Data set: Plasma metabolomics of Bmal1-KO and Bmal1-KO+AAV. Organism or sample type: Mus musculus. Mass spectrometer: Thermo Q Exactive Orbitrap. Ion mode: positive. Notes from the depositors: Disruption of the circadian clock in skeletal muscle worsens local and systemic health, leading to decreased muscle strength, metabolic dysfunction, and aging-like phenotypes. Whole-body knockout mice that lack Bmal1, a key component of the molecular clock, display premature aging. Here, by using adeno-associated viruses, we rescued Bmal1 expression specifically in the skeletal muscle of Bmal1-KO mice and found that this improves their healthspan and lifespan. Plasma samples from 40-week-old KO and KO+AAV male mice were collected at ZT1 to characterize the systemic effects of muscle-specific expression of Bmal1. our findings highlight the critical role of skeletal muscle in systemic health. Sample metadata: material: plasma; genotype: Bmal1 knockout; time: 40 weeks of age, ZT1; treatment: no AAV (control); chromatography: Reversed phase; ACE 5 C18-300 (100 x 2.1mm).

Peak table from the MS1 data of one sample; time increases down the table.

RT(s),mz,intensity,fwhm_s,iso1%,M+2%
805,151.035,1.5e5,22,13,-
805,267.171,4.6e5,3,13,6
805,101.071,1.9e5,24,-,-
805,211.109,1.4e5,3,-,-
805,530.320,2.5e5,5,30,-
806,269.258,4.9e5,4,16,-
806,94.045,9.4e5,24,-,-
806,140.068,6.4e5,6,5,-
806,124.087,5.1e5,13,-,-
806,122.547,3.3e5,12,-,-
806,81.521,2.3e5,7,-,-
806,102.536,1.8e5,13,-,-
806,88.076,1.3e5,24,-,-
806,156.042,1.1e5,6,-,-
806,90.526,8.0e5,24,-,-
806,213.184,2.7e5,14,-,-
806,167.012,2.6e5,22,7,-
806,111.519,2.3e5,23,-,-
806,125.071,1.2e5,13,-,-
807,780.549,1.5e5,11,-,-
807,112.018,3.0e5,24,-,-
808,506.360,2.4e5,3,26,-
808,378.211,1.1e5,3,21,-
808,183.174,1.1e5,5,-,-
809,528.307,5.9e5,3,31,-
809,292.654,3.9e5,4,38,-
809,592.335,2.3e5,3,33,7
809,584.310,1.7e5,3,35,-
809,95.044,1.4e5,23,-,-
809,284.665,1.1e5,3,48,-
809,504.307,4.0e5,3,30,5
810,227.200,2.6e5,16,-,-
810,200.200,1.9e5,4,14,-
811,281.173,1.1e5,4,-,-
811,84.064,2.1e5,12,-,-
811,178.567,1.1e5,3,28,-
811,123.080,1.1e5,23,-,-
812,149.059,2.8e5,4,-,-
812,84.064,2.5e5,1,-,-
812,81.521,2.0e5,2,-,-
812,151.111,1.1e5,25,-,-
812,121.028,1.1e5,3,-,-
812,184.073,7.8e5,4,6,-
812,288.159,5.6e5,4,7,-
812,478.325,1.3e5,4,32,-
812,125.000,1.1e5,4,-,-
812,184.063,1.1e5,4,-,-
812,280.171,2.8e5,3,45,-
812,296.146,2.4e5,4,35,-
812,267.646,3.9e5,3,25,-
812,99.512,1.3e5,25,-,-
812,515.310,1.2e5,2,69,-
813,991.670,9.1e5,2,52,16
813,81.521,2.2e5,1,-,-
813,288.661,1.8e5,3,-,-
813,247.166,1.2e5,24,-,-
814,534.295,2.8e5,5,30,-
814,84.064,2.4e5,2,-,-
814,109.522,1.2e5,23,-,-
814,476.274,2.6e5,3,25,-
814,949.624,1.7e5,3,58,20
814,267.136,1.0e5,3,-,-
814,301.215,2.4e5,3,24,-
815,81.521,1.8e5,2,-,-
815,82.538,2.7e5,9,-,-
815,502.289,1.1e5,3,-,-
816,592.335,2.6e5,3,35,8
816,247.226,1.4e5,3,14,-
817,759.571,4.6e5,23,-,-
817,528.307,4.2e5,3,28,-
817,808.577,3.6e5,22,-,-
817,300.640,1.5e5,4,-,-
817,81.521,1.8e5,3,-,-
817,810.597,1.6e5,24,50,-
817,211.169,2.5e5,5,15,-
817,584.309,2.2e5,4,32,-
817,284.665,1.5e5,4,45,-
817,832.582,1.5e5,22,57,-
817,292.654,5.2e5,4,32,-
817,783.571,2.4e5,23,-,-
817,352.305,1.4e5,3,22,-
817,809.583,1.2e5,23,-,-
818,300.289,2.8e5,3,20,-
818,784.581,2.7e5,24,44,-
818,279.231,6.1e5,3,21,-
818,110.522,1.2e5,22,-,-
818,89.507,1.1e5,9,-,-
818,111.020,7.0e5,24,-,-
818,98.512,5.1e5,24,-,-
818,417.335,1.5e5,3,30,-
818,787.602,1.3e5,23,31,-
819,182.985,1.4e5,22,-,-
819,786.598,2.6e5,23,-,-
819,81.521,2.0e5,4,-,-
819,124.087,5.0e5,4,-,-
819,149.023,4.5e5,4,10,-
819,279.158,3.4e5,4,18,-
819,401.304,2.2e5,2,24,-
819,828.550,2.0e5,7,52,-
819,140.068,4.2e5,4,6,-
819,167.033,2.5e5,3,10,-
820,149.059,2.2e5,3,10,-
821,197.190,1.6e5,4,16,-
821,291.252,1.1e5,2,-,-
821,308.279,1.1e5,2,-,-
822,276.651,4.2e5,7,6,-
822,289.677,2.7e5,5,-,-
822,516.314,1.3e5,3,-,-
822,288.661,2.6e5,5,18,-
822,317.660,1.3e5,2,-,-
822,297.165,3.7e5,5,32,-
822,200.172,1.7e5,3,-,-
822,277.154,1.7e5,2,-,-
822,530.319,1.5e5,2,-,-
822,297.147,1.5e5,5,-,-
822,297.646,1.3e5,1,-,-
822,280.171,2.0e5,3,-,-
822,300.684,1.7e5,5,51,-
822,295.643,1.1e5,3,-,-
823,288.159,8.1e5,6,6,-
823,289.176,6.2e5,5,24,-
823,523.797,2.2e5,4,79,-
823,534.350,1.1e5,3,-,-
823,515.310,7.9e5,4,50,-
823,507.321,2.5e5,4,89,-
823,124.211,1.4e5,4,-,-
823,763.482,1.4e5,3,-,-
823,396.311,1.2e5,3,-,-
823,525.299,1.1e5,2,-,-
823,534.296,3.1e5,6,-,-
823,522.796,1.3e5,2,-,-
823,400.251,1.3e5,3,-,-
823,181.158,3.7e5,5,13,-
823,84.081,1.6e5,16,-,-
823,508.322,1.5e5,2,-,-
823,478.330,4.2e5,3,-,-
823,104.103,1.8e5,4,-,-
823,762.974,1.5e5,2,-,-
824,571.357,6.9e5,4,-,-
824,399.249,5.8e5,3,-,-
824,995.685,2.5e5,3,-,-
824,267.646,6.6e5,7,-,-
824,524.799,1.5e5,4,-,-
824,306.151,1.5e5,4,-,-
824,184.073,7.4e5,5,-,-
824,101.060,1.6e5,11,-,-
825,976.643,1.9e5,2,-,-
825,497.644,1.3e5,2,-,-
825,281.156,1.1e5,5,-,-
825,296.145,7.7e5,6,36,-
825,84.064,2.7e5,3,-,-
825,482.314,1.9e5,3,-,-
825,125.000,1.3e5,2,-,-
825,268.147,2.2e5,6,-,-
825,975.637,3.5e5,3,-,-
825,504.342,1.6e5,2,-,-
825,440.313,1.3e5,3,-,-
825,184.063,1.2e5,4,-,-
825,528.322,1.4e5,3,-,-
826,280.654,4.0e5,3,-,-
826,288.641,1.9e5,4,41,-
827,272.665,1.2e5,5,57,-
827,84.064,2.6e5,7,-,-
827,153.127,1.8e5,67,-,-
827,82.537,2.2e5,3,-,-
828,521.342,2.4e5,7,-,-
828,253.179,1.4e5,8,-,-
828,89.507,1.1e5,1,-,-
828,281.246,1.9e5,3,22,-
828,82.537,2.4e5,2,-,-
829,81.521,1.5e5,2,-,-
829,240.231,1.1e5,9,-,-
830,89.507,1.5e5,3,-,-
830,125.986,1.3e5,7,-,-
830,140.068,1.9e5,4,-,-
830,111.519,1.8e5,8,-,-
830,167.012,1.7e5,7,-,-
830,828.549,1.5e5,4,57,-
830,568.336,1.5e5,3,35,-
830,562.347,1.4e5,2,34,-
830,506.323,1.3e5,3,-,-
830,809.582,1.2e5,9,-,-
831,111.039,9.7e5,36,-,-
831,94.045,7.4e5,52,-,-
831,122.547,2.4e5,6,-,-
831,95.044,1.2e5,8,-,-
831,572.369,8.9e5,3,36,7
831,99.531,5.0e5,7,-,-
832,90.526,5.4e5,7,-,-
832,239.163,3.1e5,3,-,-
832,89.507,1.3e5,2,-,-
833,81.521,1.4e5,1,-,-
833,279.231,1.1e5,3,21,-
833,255.231,1.3e5,3,24,-
833,279.101,2.1e5,3,-,-
833,89.507,1.4e5,1,-,-
834,90.526,4.0e5,1,-,-
834,272.665,1.4e5,5,-,-
834,281.671,1.4e5,5,-,-
834,533.335,1.3e5,4,76,-
